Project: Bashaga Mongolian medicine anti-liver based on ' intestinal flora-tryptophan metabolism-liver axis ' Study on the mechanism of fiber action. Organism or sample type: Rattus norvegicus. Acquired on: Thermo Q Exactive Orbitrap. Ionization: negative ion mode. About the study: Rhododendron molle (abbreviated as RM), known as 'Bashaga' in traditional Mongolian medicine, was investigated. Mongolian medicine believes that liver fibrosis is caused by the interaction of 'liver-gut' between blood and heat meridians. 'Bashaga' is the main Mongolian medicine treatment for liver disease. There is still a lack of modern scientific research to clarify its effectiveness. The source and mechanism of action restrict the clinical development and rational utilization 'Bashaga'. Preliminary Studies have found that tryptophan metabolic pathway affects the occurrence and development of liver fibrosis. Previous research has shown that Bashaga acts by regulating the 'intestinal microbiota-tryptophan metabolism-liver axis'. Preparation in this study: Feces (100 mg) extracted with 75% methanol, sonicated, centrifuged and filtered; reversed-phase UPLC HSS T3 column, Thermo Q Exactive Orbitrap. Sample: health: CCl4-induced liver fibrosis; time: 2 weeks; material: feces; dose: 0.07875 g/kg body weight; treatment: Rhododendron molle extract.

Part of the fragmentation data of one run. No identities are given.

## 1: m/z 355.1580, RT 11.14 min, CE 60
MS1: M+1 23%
+++ (50-100%): 116.9275,99.9244. ++ (10-50%): 115.9193. + (0-10%): 320.8007,61.9869,149.1681,165.1083,79.9752,51.0679.

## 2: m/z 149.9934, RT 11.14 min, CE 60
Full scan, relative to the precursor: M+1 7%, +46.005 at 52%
+++ (50-100%): 118.8985. ++ (10-50%): 92.3419,63.9914,92.3080,79.4718,110.4519,97.0393,84.4847,54.3817.

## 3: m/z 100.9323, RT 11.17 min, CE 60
+++ (50-100%): 99.9243. + (0-10%): 100.9322,100.9245,100.9593.

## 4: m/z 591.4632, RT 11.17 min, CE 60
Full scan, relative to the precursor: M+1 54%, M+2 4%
+++ (50-100%): 445.1606,99.9239,587.2055,563.8658,187.2120,125.8686,119.9908.

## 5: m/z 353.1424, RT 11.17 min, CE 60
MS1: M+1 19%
+++ (50-100%): 99.9243,116.9272. + (0-10%): 115.9190,100.9320,300.8571,67.0850,78.0020.

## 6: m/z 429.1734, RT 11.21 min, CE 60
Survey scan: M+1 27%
+++ (50-100%): 99.9243. ++ (10-50%): 116.9274,115.9193. + (0-10%): 276.7134,307.3827,174.0206,67.0782,223.0362.

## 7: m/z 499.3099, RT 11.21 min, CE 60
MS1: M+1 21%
+++ (50-100%): 96.9586. ++ (10-50%): 79.9558,313.1049,61.9867,316.6763. + (0-10%): 72.0293.

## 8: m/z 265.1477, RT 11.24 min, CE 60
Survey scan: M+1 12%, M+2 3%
+++ (50-100%): 96.9587. ++ (10-50%): 79.9559. + (0-10%): 95.9509,61.9867.

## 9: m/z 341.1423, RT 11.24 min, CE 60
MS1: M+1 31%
+++ (50-100%): 99.9244,116.9270. ++ (10-50%): 115.9193. + (0-10%): 100.9317,192.1178,76.9394,76.0885,141.1102.

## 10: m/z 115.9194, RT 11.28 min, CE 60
+++ (50-100%): 99.9244. ++ (10-50%): 115.9194. + (0-10%): 100.9245.

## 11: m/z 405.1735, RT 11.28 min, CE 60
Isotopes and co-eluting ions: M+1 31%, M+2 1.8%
+++ (50-100%): 99.9244,116.9272. ++ (10-50%): 115.9190.

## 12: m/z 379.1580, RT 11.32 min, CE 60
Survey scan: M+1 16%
+++ (50-100%): 99.9243,116.9274. ++ (10-50%): 115.9190. + (0-10%): 171.0313.

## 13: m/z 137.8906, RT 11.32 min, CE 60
+++ (50-100%): 99.9244. ++ (10-50%): 100.9245,93.0331,137.8908,101.9226.

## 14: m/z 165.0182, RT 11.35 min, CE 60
+++ (50-100%): 92.3403. ++ (10-50%): 86.8166,85.4423.

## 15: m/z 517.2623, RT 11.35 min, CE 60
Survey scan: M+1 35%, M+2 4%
+++ (50-100%): 99.9246. ++ (10-50%): 116.9276,115.9191,117.1439,68.0926.

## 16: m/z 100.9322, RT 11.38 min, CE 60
+++ (50-100%): 99.9244. + (0-10%): 100.9322,100.9246,100.9595.

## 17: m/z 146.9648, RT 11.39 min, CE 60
+++ (50-100%): 61.9869.

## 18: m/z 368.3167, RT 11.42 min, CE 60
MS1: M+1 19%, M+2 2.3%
+++ (50-100%): 61.9868. ++ (10-50%): 130.0861,116.9273,127.0682,200.9078,117.0166,306.7012,63.9772,99.9245.

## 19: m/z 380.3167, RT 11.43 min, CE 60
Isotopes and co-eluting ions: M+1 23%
+++ (50-100%): 99.9243,116.9267. ++ (10-50%): 169.0572,214.0669,227.0023,229.2834,59.9156.

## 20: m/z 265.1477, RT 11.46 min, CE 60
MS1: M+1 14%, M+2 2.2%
+++ (50-100%): 96.9587. ++ (10-50%): 79.9559.

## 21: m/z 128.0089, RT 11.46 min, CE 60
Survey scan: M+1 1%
+++ (50-100%): 99.9242. ++ (10-50%): 95.5206,71.2294,50.1328.

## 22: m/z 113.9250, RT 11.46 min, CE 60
+++ (50-100%): 97.9299. ++ (10-50%): 113.9249.

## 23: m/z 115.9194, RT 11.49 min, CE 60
+++ (50-100%): 99.9244. ++ (10-50%): 115.9194. + (0-10%): 100.9244.

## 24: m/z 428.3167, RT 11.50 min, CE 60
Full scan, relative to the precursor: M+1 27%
+++ (50-100%): 92.3428,60.8314,209.6451. ++ (10-50%): 83.6731,79.7006,189.8385,173.5820,135.2729,130.3844,72.7582.

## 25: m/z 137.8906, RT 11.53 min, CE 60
+++ (50-100%): 99.9244. ++ (10-50%): 100.9244,101.9225,137.8907,93.0333.

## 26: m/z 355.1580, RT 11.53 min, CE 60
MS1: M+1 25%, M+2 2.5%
+++ (50-100%): 116.9272,99.9243. + (0-10%): 61.9868,115.9195,100.9248,117.9274.

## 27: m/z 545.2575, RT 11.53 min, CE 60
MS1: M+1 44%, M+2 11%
+++ (50-100%): 99.9243. ++ (10-50%): 116.9272,115.9194. + (0-10%): 61.9870.

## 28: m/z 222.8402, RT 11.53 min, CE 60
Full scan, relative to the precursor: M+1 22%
+++ (50-100%): 99.9243. ++ (10-50%): 61.9869,92.3429. + (0-10%): 72.2841,95.3018,174.0811,125.4786,94.4846,153.2041,212.4594.

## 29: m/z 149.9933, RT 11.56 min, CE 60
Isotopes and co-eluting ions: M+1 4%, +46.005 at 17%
+++ (50-100%): 118.8983. ++ (10-50%): 61.9868,63.9911,90.8849,75.9547.

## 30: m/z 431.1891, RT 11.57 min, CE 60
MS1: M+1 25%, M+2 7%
+++ (50-100%): 99.9245,116.9273. ++ (10-50%): 115.9193. + (0-10%): 100.9321.

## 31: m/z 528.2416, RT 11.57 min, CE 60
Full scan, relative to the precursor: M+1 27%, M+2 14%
+++ (50-100%): 115.9193,99.9243. ++ (10-50%): 100.9320,116.9271. + (0-10%): 116.9194,61.9869,99.9742,167.1137,519.0914.

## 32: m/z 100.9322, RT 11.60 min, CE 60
+++ (50-100%): 99.9243. + (0-10%): 100.9321,100.9245,100.9594.

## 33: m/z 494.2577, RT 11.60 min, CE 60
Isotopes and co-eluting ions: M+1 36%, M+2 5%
+++ (50-100%): 99.9244,115.9192. ++ (10-50%): 116.9273,100.9320,96.9585. + (0-10%): 255.8888,400.9349,107.0205,61.9870,165.1524.

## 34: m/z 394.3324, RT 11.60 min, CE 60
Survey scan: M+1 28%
+++ (50-100%): 92.3424. ++ (10-50%): 130.0860,96.9588,109.2699,111.2178,82.0874,53.3312,87.6088,57.7101.

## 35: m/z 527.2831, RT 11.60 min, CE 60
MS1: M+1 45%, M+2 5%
+++ (50-100%): 115.9195. ++ (10-50%): 99.9243,61.9868,116.9275,492.0469,165.8444,100.9322,332.9304,216.8262. + (0-10%): 129.0492.

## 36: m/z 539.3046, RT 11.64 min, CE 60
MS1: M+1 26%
+++ (50-100%): 99.9243. ++ (10-50%): 116.9269,115.9189,61.9868,526.9101. + (0-10%): 78.1088,84.9641.

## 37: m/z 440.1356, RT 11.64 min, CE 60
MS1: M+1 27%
+++ (50-100%): 116.9272,99.9244. ++ (10-50%): 115.9197,73.0280. + (0-10%): 61.9869,100.9322,117.9274.

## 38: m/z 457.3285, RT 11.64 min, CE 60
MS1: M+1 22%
+++ (50-100%): 61.9869. + (0-10%): 435.1127,441.3134,279.0639,297.9037.

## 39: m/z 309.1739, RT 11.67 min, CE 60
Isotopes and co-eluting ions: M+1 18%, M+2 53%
+++ (50-100%): 96.9586. ++ (10-50%): 79.9559,95.9509. + (0-10%): 92.3411.

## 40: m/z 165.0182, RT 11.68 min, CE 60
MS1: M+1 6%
+++ (50-100%): 66.0081,61.9869. ++ (10-50%): 102.2923,60.6499,67.8242.

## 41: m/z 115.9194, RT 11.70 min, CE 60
+++ (50-100%): 99.9243. ++ (10-50%): 115.9193. + (0-10%): 100.9245.

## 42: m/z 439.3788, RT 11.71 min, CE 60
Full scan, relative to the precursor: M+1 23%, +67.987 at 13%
+++ (50-100%): 73.0281,116.9271,99.9244. ++ (10-50%): 115.9195,267.2611,61.9867. + (0-10%): 87.0341,128.0379.

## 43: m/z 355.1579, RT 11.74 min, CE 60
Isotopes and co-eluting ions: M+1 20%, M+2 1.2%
+++ (50-100%): 116.9272,99.9244. ++ (10-50%): 115.9193. + (0-10%): 117.9272.

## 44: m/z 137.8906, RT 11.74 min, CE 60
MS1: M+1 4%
+++ (50-100%): 99.9245. ++ (10-50%): 100.9243,93.0330,101.9227,137.8908.

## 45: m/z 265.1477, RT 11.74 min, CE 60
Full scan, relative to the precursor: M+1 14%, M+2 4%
+++ (50-100%): 96.9586. ++ (10-50%): 79.9559. + (0-10%): 95.9507.

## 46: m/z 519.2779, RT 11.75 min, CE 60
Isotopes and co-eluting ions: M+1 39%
+++ (50-100%): 99.9242. ++ (10-50%): 115.9200,61.9868,79.9558,246.8511,116.9271,311.9095,235.2006,207.0813. + (0-10%): 55.0325.

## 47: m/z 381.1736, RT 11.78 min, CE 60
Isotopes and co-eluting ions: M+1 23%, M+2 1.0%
+++ (50-100%): 116.9272,99.9243. ++ (10-50%): 115.9193. + (0-10%): 100.9321,117.9274,100.9245.

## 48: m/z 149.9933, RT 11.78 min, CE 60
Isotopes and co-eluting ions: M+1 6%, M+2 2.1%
+++ (50-100%): 92.3450,92.3391,118.8980. ++ (10-50%): 61.9868,139.3033,132.9219,56.7902,109.2931,92.5941.

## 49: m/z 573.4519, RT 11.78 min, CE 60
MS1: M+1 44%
+++ (50-100%): 92.3400,92.3455. ++ (10-50%): 61.9869,55.8344,125.3251,302.8198,116.5178,160.3972,79.7922,354.6115.

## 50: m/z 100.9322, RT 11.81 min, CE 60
+++ (50-100%): 100.9322. + (0-10%): 83.9291.

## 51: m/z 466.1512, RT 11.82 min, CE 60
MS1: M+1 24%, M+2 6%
+++ (50-100%): 116.9272,99.9244. ++ (10-50%): 96.9587,115.9193. + (0-10%): 61.9870,117.9273,100.9322,79.9560.

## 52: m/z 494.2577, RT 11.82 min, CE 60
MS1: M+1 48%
+++ (50-100%): 92.3418,99.9244,115.9193. ++ (10-50%): 116.9271,180.2438,54.4407,137.4724,124.7939,89.5313,62.5634.

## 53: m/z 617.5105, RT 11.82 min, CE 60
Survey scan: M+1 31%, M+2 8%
+++ (50-100%): 61.9869.

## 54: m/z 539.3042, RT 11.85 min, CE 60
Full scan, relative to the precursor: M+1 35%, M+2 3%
+++ (50-100%): 99.9244,116.9271. ++ (10-50%): 115.9194,61.9868. + (0-10%): 100.9320,134.8926,73.0281.

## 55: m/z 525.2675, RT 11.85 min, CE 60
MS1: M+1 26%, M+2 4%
+++ (50-100%): 115.9193,99.9243,61.9870. ++ (10-50%): 96.9586,116.9272,79.9559,100.9321. + (0-10%): 481.6556,95.9510,248.8075.

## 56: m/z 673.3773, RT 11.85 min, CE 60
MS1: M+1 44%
+++ (50-100%): 61.9869,99.9243. ++ (10-50%): 487.9259,116.9273,554.5488,267.7905,281.0197,307.9476.

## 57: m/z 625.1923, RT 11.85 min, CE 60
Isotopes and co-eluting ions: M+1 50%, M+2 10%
+++ (50-100%): 99.9243. ++ (10-50%): 61.9870. + (0-10%): 115.9193,116.9273,420.3372,101.0586,50.9128,447.3589,64.9173.

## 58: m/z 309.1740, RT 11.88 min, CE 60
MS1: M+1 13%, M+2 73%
+++ (50-100%): 96.9587. ++ (10-50%): 79.9558,95.9508.

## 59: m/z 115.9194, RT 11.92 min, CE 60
+++ (50-100%): 99.9244. ++ (10-50%): 115.9193. + (0-10%): 100.9245.

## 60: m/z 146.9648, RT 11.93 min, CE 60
+++ (50-100%): 61.9869.
